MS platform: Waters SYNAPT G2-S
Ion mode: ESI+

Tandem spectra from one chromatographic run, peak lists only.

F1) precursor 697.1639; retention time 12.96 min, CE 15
30-100% at m/z 697.168.
10-30% at m/z 193.049 602.724.
0-10% at m/z 138.053 149.022 253.129 298.039 310.175 655.662 667.077.

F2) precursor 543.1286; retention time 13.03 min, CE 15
30-100% at m/z 543.126.
10-30% at m/z 149.026 350.000.
0-10% at m/z 116.069 149.019 193.052 232.082 237.079 313.272 341.068.

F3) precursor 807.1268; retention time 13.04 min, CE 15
30-100% at m/z 807.120 807.138.
10-30% at m/z 129.104 149.023 301.145.
0-10% at m/z 184.075 341.063 425.993 675.311 766.029.

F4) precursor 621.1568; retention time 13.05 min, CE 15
30-100% at m/z 149.024 193.049 577.130 621.158.
10-30% at m/z 121.029 385.089 578.137.
0-10% at m/z 150.026 237.074 341.068.

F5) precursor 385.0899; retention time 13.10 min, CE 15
30-100% at m/z 149.024 193.049.
10-30% at m/z 121.029 341.064 385.089.
0-10% at m/z 150.027 194.052 297.037 313.067 342.066.

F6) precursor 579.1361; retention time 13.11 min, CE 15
30-100% at m/z 149.023 150.027 193.049 579.136.
10-30% at m/z 121.029 194.052 342.065 385.090 386.093.
0-10% at m/z 151.027.

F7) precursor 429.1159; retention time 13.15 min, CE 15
30-100% at m/z 149.023 193.049 341.064 385.089 429.114.
10-30% at m/z 121.029 237.075 386.093.
0-10% at m/z 150.026 194.053.

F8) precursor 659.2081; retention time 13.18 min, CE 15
30-100% at m/z 149.023 193.049 659.207.
10-30% at m/z 121.029 341.063 385.090.
0-10% at m/z 109.102 150.027 194.052 533.101.

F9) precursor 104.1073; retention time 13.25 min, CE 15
30-100% at m/z 104.108.

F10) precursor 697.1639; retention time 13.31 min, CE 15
30-100% at m/z 697.155 697.174.
10-30% at m/z 126.053 149.022 213.123 378.720 403.736 418.210 534.746 633.274.

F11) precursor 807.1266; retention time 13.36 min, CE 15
30-100% at m/z 807.127.
10-30% at m/z 109.904 199.869 202.838 257.920 264.314 324.913 775.088 782.736 804.963.

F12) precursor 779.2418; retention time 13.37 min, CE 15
30-100% at m/z 779.241.
10-30% at m/z 227.067 752.807 755.690.
0-10% at m/z 129.104 149.023 207.064 506.002 718.892 773.883.

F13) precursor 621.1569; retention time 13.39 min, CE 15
30-100% at m/z 149.023 193.049 577.132 621.156.
10-30% at m/z 121.029 237.075 341.064 578.136.
0-10% at m/z 150.028 385.092.

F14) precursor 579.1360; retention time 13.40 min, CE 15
30-100% at m/z 149.023 150.027 193.049 579.137.
10-30% at m/z 121.029 194.053 342.066 385.090 386.092.
0-10% at m/z 122.032.

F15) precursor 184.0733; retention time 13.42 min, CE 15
30-100% at m/z 125.000.
10-30% at m/z 184.074.
0-10% at m/z 103.110 103.973 104.105 104.110 126.003 141.897 166.062 166.069.

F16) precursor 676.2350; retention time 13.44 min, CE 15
30-100% at m/z 149.023 193.049 341.064 385.090 659.209 660.211.
10-30% at m/z 121.029 257.116 301.142 533.104.

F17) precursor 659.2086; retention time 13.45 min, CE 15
30-100% at m/z 149.023 193.049 659.206.
10-30% at m/z 121.028 341.064 385.089.
0-10% at m/z 109.101 150.027 301.142 533.102.

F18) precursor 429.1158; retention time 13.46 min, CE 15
30-100% at m/z 149.024 193.049 341.064 385.090 429.116.
10-30% at m/z 121.029 237.075.
0-10% at m/z 150.027 194.053 386.094.

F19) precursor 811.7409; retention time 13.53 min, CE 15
30-100% at m/z 149.024 193.049 237.076.
10-30% at m/z 110.071 149.028 194.055 237.070 341.064 385.092 773.728.

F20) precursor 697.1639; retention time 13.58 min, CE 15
30-100% at m/z 697.163.
0-10% at m/z 110.072 193.051 237.074 407.232 555.035 614.706 657.067 675.867 692.651.

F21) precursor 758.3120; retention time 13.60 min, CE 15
30-100% at m/z 149.023 193.048 281.051 301.142 341.064 467.167 741.285 742.288.
10-30% at m/z 257.117 341.017.

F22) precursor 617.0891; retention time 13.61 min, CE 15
30-100% at m/z 149.021 149.026 193.049 577.127.
10-30% at m/z 121.029 237.075 341.065 385.094 577.117 577.140.

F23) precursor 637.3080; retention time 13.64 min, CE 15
30-100% at m/z 149.023 193.049 577.133 621.156 622.159.
10-30% at m/z 121.029 129.102 385.089 578.135 637.306.

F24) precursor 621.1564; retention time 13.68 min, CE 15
30-100% at m/z 149.023 193.050 577.130 621.156.
10-30% at m/z 121.029 341.066 385.093 578.134.
0-10% at m/z 150.026 237.073.

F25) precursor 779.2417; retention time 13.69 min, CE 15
30-100% at m/z 779.244.
10-30% at m/z 110.073 129.103 149.025 163.040 698.046 716.110 737.052 773.444 777.547.

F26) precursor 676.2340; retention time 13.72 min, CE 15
30-100% at m/z 149.023 193.049 341.064 385.090 659.208 660.211.
10-30% at m/z 121.029 301.142 533.105 641.197.

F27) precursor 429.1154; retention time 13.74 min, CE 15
30-100% at m/z 149.023 193.049 341.064 385.089 429.116.
10-30% at m/z 121.028 150.027 237.075.
0-10% at m/z 342.068 386.093.

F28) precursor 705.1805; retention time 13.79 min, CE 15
30-100% at m/z 705.181.
10-30% at m/z 149.024.
0-10% at m/z 120.082 121.026 193.049 207.065 237.073 385.098 645.165 699.351.

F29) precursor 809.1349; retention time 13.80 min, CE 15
30-100% at m/z 110.070 129.102 689.208 809.141.
10-30% at m/z 149.024 237.075 673.504 703.649 756.171 790.741.

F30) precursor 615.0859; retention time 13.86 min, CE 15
30-100% at m/z 102.854 144.962 149.019 149.023 176.016 177.035 193.049 194.816 260.239 357.075.
